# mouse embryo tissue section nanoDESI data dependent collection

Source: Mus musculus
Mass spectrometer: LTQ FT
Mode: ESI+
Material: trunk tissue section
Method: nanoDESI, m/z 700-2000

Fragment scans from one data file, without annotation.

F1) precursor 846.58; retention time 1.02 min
above 30% of base peak | 787.4629, 786.4553
10-30% | 663.3343
below 10% | 785.4871, 662.3641

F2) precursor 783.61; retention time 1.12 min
above 30% of base peak | 724.4861, 723.4654
10-30% | 599.5042
below 10% | 600.5433

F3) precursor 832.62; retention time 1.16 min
above 30% of base peak | 773.4667, 772.5085, 771.4921
10-30% | 649.5631
below 10% | 774.4768, 648.5637, 647.5994

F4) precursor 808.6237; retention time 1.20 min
above 30% of base peak | 749.4249, 748.4623
10-30% | 625.5516
below 10% | 747.4587, 624.6523

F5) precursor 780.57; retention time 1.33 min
above 30% of base peak | 721.4110
10-30% | 720.4614, 597.4961
below 10% | 722.4476

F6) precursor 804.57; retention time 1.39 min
above 30% of base peak | 745.3887
10-30% | 744.3906, 621.4844
below 10% | 761.4844

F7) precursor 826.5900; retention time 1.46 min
above 30% of base peak | 767.4388, 766.5222
10-30% | 765.5317
below 10% | 643.3654

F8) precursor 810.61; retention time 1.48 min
above 30% of base peak | 751.4748, 750.4755
10-30% | 627.5134, 626.5234
below 10% | 749.4891

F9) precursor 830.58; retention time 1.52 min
above 30% of base peak | 771.4200, 770.4760
10-30% | 769.4468, 647.5740, 646.5717
below 10% | 787.4822, 786.4108

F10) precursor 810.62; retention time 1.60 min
above 30% of base peak | 751.4822, 750.4772
10-30% | 752.4706, 627.4760, 626.4803
below 10% | 749.5394

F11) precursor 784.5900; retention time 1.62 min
above 30% of base peak | 725.4479, 724.4481
10-30% | 726.4489, 601.5791, 600.5500
below 10% | 723.4662

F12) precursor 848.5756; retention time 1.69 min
above 30% of base peak | 789.5113, 787.3336
10-30% | 788.4693, 787.8552
below 10% | 663.4155

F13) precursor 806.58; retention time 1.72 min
above 30% of base peak | 746.3998
10-30% | 747.4453, 622.5145
below 10% | 762.4649, 745.4760

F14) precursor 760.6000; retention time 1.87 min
above 30% of base peak | 701.4457, 700.3786
10-30% | 699.4311, 478.4639
below 10% | 717.5565, 479.4453

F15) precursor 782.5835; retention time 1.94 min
above 30% of base peak | 721.4087
10-30% | 722.4459, 597.5464
below 10% | 679.5130

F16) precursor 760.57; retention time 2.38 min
above 30% of base peak | 701.4842, 700.3866
10-30% | 717.4705, 699.3970, 478.4228
below 10% | 727.4512, 504.5414

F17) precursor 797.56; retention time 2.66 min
above 30% of base peak | 737.4186
10-30% | 753.4833, 738.5204
below 10% | 764.5492, 655.6274, 613.5901

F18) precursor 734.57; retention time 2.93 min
above 30% of base peak | 715.4767, 703.5701, 701.5490, 615.5594, 587.5288, 477.3931
10-30% | 717.6276, 716.7990, 702.5422, 674.7601, 589.4264, 588.5156, 561.3660, 559.4968, 547.4039, 505.4113, 491.3526, 463.3444
below 10% | 691.5939, 689.5429, 635.5047, 621.4583, 619.4113, 603.3139, 545.4985, 507.4153, 478.4103, 449.4095, 437.4100

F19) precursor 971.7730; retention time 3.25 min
above 30% of base peak | 969.7606, 933.2202, 825.5528, 785.4438, 767.4991, 727.3703, 673.5037, 657.5469, 599.3755, 581.3635, 541.2953
10-30% | 932.3463, 912.6838, 911.9801, 895.0101, 824.6404, 768.3607, 728.4608, 674.6418, 671.5432, 639.3251, 600.3676
below 10% | 952.7273, 893.7739, 786.3175, 640.3209

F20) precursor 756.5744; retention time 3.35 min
above 30% of base peak | 697.4128, 696.4774, 695.4169
10-30% | 573.4963, 571.4761
below 10% | 572.5131

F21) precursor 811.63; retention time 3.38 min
above 30% of base peak | 752.5237, 751.4661
10-30% | 793.4233, 627.4678, 393.3854
below 10% | 753.6851, 628.6389, 599.4523

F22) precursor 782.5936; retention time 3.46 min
above 30% of base peak | 723.4866
10-30% | 721.5414, 599.5421
below 10% | 722.5145, 680.5406

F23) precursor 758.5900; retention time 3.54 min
above 30% of base peak | 698.4091
10-30% | 699.4032, 697.4309, 574.4194

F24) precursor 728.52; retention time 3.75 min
above 30% of base peak | 641.3515, 601.4453, 463.3935
10-30% | 669.5121, 642.4391, 541.3415, 479.3918, 375.2825
below 10% | 670.5030, 655.5027, 602.4729, 581.4022, 507.3748, 435.3579, 419.3147, 391.3087, 331.2324, 315.2786, 287.2742, 271.2289, 243.2107

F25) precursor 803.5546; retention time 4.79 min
above 30% of base peak | 413.3704
10-30% | 785.4631, 771.5970, 744.6625, 743.5823
below 10% | 784.6251, 770.5992, 683.4519, 547.4927, 546.4564, 545.5430

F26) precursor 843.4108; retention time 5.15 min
above 30% of base peak | 639.3721, 600.3552, 599.2888, 453.3142, 413.3077
10-30% | 811.6733, 640.4306
below 10% | 783.5551, 454.3799, 414.3236

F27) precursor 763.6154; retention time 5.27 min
above 30% of base peak | 731.6544, 393.3957
10-30% | 732.6623, 721.4727, 720.5048, 719.4035, 705.4233, 623.5648
below 10% | 704.4575

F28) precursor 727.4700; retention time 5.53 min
above 30% of base peak | 641.3576, 601.4769, 463.3855
10-30% | 694.5510, 655.4560, 642.4583, 581.3795, 541.3429, 507.3304, 479.3315, 375.3376
below 10% | 695.4498, 683.4423, 668.9839, 602.4152, 464.3256, 435.3185, 391.4117, 355.1703, 331.2919, 287.2318, 271.2654

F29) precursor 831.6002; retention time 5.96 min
above 30% of base peak | 772.5504, 441.4300, 413.3478
10-30% | 799.6975, 798.7271, 792.8637, 771.5634, 573.5851, 532.5067
below 10% | 754.9524, 658.5938

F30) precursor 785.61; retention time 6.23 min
above 30% of base peak | 639.3904, 599.3461, 581.3882, 541.2502, 453.2213, 413.2507
10-30% | 767.5748, 752.5942, 725.3907, 640.4530, 600.3951, 580.2889, 414.1612, 395.3189
below 10% | 768.3012, 766.6790, 753.5762, 727.6337, 724.4968, 723.4038, 704.6802, 704.1258, 685.2667, 682.5417, 662.4628, 598.4495, 582.4084, 542.3240, 540.2308, 507.4465, 454.3481, 355.2503

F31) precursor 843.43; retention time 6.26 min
above 30% of base peak | 639.4189, 599.2877, 413.2331
10-30% | 811.6463, 784.6577, 783.4966, 640.4260, 600.3616, 453.3070
below 10% | 782.5743, 766.8592, 587.5841, 454.3660, 414.3141

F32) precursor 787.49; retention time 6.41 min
above 30% of base peak | 768.4805, 755.4878, 640.4289, 600.3561, 582.4445, 542.3724, 541.3278, 454.3122, 414.2917, 413.2812
10-30% | 769.4528, 728.7461, 727.6826, 673.5519, 639.4631, 601.4627, 599.4432, 581.4090, 559.5372, 543.4027, 531.4919, 453.4050
below 10% | 701.5043, 583.4951, 545.4973

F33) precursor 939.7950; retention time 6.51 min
above 30% of base peak | 658.6334, 657.5501, 641.5667, 640.5625, 639.5357
10-30% | 642.6315
below 10% | 659.6284

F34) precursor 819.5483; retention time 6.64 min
above 30% of base peak | 801.5032, 787.6429, 786.6539, 775.5360, 759.5388
10-30% | 800.5440
below 10% | 561.5455

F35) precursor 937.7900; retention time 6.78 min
above 30% of base peak | 657.6133, 639.5851
10-30% | 833.6685, 791.6361, 637.6409
below 10% | 834.6411, 792.6369, 763.5978, 658.6353, 640.5486

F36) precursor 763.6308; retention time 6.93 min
above 30% of base peak | 733.5433, 732.6063, 731.6516, 720.4822, 393.3642
10-30% | 747.5406, 746.4025, 721.5524, 719.5005, 705.4904, 622.5399, 577.4477, 507.4390
below 10% | 704.5443, 563.3203, 508.4055, 394.3216

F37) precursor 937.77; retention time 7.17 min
above 30% of base peak | 657.6186, 640.5938, 639.5857
10-30% | 898.6231, 658.6375
below 10% | 919.4828, 906.8777, 905.5559, 898.0388, 879.1095, 861.0086, 860.0869, 833.6764, 792.7822, 791.6332, 637.5186

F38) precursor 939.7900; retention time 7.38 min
above 30% of base peak | 658.5955, 657.5349, 641.6185, 639.5543
10-30% | 640.6510
below 10% | 920.6436, 909.3208, 642.6781

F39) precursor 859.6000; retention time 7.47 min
above 30% of base peak | 774.5755, 773.5407, 595.4589
10-30% | 827.6624, 800.6322, 799.4611, 782.6786, 733.5246, 615.4026, 611.4145, 561.5091, 507.4263, 469.3759, 441.3739, 419.3198
below 10% | 841.4486, 828.6364, 820.6601, 655.3655, 639.4502, 596.4537, 567.4580, 523.3659, 463.3664

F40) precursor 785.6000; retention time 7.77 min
above 30% of base peak | 725.4965, 599.2784, 581.3627, 541.3290, 413.2465, 394.3070, 393.4016
10-30% | 767.4958, 726.5688, 724.5686, 640.4243, 639.3617, 600.4474, 542.3676, 453.3400, 414.3340, 395.2852
below 10% | 768.5421, 753.4681, 752.5535, 601.5816, 582.4012, 454.3676, 355.3141
